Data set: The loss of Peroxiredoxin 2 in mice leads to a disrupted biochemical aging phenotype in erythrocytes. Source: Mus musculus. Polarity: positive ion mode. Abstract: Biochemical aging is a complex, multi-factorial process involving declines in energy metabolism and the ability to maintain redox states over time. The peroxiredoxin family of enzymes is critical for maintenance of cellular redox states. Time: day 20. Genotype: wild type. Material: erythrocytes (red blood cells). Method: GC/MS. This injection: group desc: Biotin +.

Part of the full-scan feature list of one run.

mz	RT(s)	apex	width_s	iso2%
240.8	182	4.8e6	2	-
181.6	182	5.6e5	1	-
130.1	182	5.2e6	1	-
221.1	183	7.5e7	1	11
205.1	183	5.8e6	1	22
220.2	183	3.1e6	2	-
218.9	183	2.1e6	1	-
95.1	183	1.6e6	1	-
204.2	183	4.9e5	1	-
129.5	186	6.7e5	3	-
130.1	187	4.2e6	1	-
144.2	187	1.5e6	1	-
151.1	188	7.9e5	1	-
244.1	188	3.7e5	1	-
187.4	189	4.4e5	4	-
146.1	190	4.4e5	2	-
181.0	190	8.6e5	1	-
66.0	190	7.9e5	1	-
151.4	190	3.4e5	1	-
147.1	190	9.1e6	1	7
153.0	190	4.9e6	1	-
155.0	190	1.9e6	1	6
152.1	190	5.2e5	1	-
93.0	190	3.9e5	1	-
52.1	190	3.6e5	1	-
117.0	190	2.9e5	1	-
145.2	190	2.8e5	1	-
79.0	190	2.8e5	1	-
116.1	192	4.2e5	1	-
149.1	196	4.4e5	1	-
56.1	197	1.2e6	1	-
69.1	197	7.8e5	1	-
144.1	197	6.5e5	1	-
89.1	198	4.7e5	2	-
143.1	201	5.0e5	1	-
66.1	202	7.5e5	1	-
147.1	202	1.2e7	1	8
146.0	202	1.3e6	1	-
203.2	202	1.3e6	1	12
114.0	202	8.0e5	1	-
